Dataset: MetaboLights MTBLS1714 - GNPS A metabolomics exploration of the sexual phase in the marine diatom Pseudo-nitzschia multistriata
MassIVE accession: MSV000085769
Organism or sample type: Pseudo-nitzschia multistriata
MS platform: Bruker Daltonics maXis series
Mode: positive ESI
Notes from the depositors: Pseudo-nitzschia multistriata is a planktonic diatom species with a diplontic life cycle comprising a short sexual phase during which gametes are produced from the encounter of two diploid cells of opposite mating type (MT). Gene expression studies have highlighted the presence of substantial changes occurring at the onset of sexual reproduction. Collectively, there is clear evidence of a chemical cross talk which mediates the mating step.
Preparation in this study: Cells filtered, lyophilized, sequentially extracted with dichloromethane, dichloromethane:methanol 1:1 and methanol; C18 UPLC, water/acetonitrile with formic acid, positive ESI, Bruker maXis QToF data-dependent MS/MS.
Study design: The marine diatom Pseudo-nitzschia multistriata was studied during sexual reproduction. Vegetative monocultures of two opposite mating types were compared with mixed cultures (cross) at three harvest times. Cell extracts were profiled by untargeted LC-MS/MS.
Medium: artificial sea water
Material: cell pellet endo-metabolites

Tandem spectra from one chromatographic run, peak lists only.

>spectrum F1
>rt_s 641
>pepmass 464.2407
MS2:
86.097 <141>
98.984 <35>
125.000 <109>
184.074 <1000>
185.077 <48>

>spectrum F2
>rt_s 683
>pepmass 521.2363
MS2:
184.073 <233>
521.235 <1000>

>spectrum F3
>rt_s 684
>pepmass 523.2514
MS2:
184.074 <59>
521.236 <102>
523.251 <1000>

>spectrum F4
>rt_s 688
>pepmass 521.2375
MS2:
184.073 <284>
521.235 <1000>

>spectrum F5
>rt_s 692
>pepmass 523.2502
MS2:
104.107 <17>
184.073 <85>
521.236 <80>
523.252 <1000>

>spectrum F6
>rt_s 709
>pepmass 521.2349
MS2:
184.073 <90>
521.235 <1000>

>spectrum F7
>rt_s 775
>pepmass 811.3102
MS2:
409.163 <33>
425.137 <1000>
426.141 <269>
427.137 <102>

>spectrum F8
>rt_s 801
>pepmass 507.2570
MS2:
86.097 <26>
104.107 <9>
125.000 <24>
184.074 <208>
185.077 <10>
203.053 <7>
262.114 <7>
507.257 <1000>

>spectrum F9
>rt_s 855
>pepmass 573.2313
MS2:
184.074 <106>
349.236 <54>
573.231 <1000>

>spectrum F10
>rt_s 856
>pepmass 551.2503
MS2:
86.096 <64>
104.107 <44>
125.000 <52>
149.021 <40>
184.074 <508>
185.077 <33>
230.994 <139>
249.005 <78>
325.235 <1000>
326.238 <182>
341.050 <117>
551.248 <71>

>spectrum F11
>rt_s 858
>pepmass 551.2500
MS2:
86.097 <45>
104.107 <49>
115.037 <27>
125.001 <43>
149.021 <47>
184.074 <436>
185.077 <29>
230.994 <119>
249.005 <70>
325.235 <1000>
326.239 <170>
341.051 <113>
551.250 <93>

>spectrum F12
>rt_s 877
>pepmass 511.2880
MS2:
86.097 <30>
125.001 <21>
146.982 <20>
184.074 <208>
453.204 <20>
511.288 <1000>

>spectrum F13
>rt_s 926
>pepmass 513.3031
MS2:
86.097 <112>
98.984 <29>
125.000 <111>
184.073 <812>
513.303 <1000>

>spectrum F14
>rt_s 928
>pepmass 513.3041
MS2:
86.096 <12>
125.000 <17>
184.074 <140>
513.303 <1000>

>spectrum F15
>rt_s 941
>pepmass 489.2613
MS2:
86.096 <128>
98.984 <44>
125.000 <101>
184.074 <1000>
195.003 <32>
335.259 <34>

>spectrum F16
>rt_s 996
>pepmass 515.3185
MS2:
86.097 <130>
104.107 <34>
125.000 <111>
184.073 <1000>
515.318 <78>

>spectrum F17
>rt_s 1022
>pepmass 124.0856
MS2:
83.060 <90>
122.097 <208>
124.087 <1000>

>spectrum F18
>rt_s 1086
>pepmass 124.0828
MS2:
83.061 <210>
106.066 <234>
122.096 <1000>

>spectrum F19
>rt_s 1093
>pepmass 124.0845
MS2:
83.061 <52>
122.097 <212>
124.087 <1000>

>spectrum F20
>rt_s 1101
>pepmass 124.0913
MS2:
83.061 <190>
122.097 <1000>

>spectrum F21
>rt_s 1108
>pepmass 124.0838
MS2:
83.061 <55>
122.097 <300>
124.087 <1000>

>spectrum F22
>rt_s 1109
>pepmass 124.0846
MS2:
83.060 <71>
106.065 <38>
122.097 <229>
124.087 <1000>

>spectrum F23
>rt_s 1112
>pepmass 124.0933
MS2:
83.061 <201>
106.065 <171>
122.097 <1000>

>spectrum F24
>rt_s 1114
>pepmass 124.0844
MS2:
82.065 <45>
83.060 <44>
122.097 <263>
124.087 <1000>

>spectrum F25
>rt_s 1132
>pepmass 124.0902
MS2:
82.065 <35>
83.061 <59>
122.096 <239>
124.087 <1000>

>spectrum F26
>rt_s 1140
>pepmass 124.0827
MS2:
107.072 <140>
122.096 <1000>

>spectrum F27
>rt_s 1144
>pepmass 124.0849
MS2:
83.060 <51>
106.065 <32>
122.096 <287>
124.087 <1000>

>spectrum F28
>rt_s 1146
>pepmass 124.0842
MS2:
83.060 <53>
122.097 <290>
124.087 <1000>

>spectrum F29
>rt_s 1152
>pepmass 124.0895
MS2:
79.054 <31>
83.060 <61>
122.097 <292>
124.087 <1000>

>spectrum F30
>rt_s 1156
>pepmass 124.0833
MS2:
83.061 <63>
122.097 <281>
124.087 <1000>

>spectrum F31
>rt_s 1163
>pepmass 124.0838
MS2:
83.060 <46>
122.096 <396>
124.087 <1000>

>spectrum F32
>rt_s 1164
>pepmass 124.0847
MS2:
83.060 <44>
122.096 <341>
124.087 <1000>

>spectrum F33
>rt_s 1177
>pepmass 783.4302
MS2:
226.950 <37>
329.028 <51>
555.219 <68>
783.428 <1000>

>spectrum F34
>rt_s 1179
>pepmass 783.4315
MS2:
184.073 <26>
270.987 <32>
329.028 <28>
555.219 <75>
783.429 <1000>

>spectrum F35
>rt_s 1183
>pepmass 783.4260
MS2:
184.073 <20>
198.966 <21>
270.986 <31>
329.027 <31>
555.221 <43>
783.430 <1000>

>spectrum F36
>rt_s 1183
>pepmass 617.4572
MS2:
483.181 <64>
617.460 <1000>

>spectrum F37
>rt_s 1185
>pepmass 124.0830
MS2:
79.054 <42>
82.065 <41>
83.060 <60>
122.096 <357>
124.087 <1000>

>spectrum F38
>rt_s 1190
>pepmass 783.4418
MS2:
270.986 <397>
329.028 <775>
555.221 <1000>

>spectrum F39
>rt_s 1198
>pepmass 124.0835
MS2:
82.065 <30>
83.061 <61>
106.065 <26>
122.097 <345>
124.087 <1000>

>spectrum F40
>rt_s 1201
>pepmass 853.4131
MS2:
329.026 <41>
605.235 <34>
783.426 <57>
784.432 <42>
853.412 <1000>
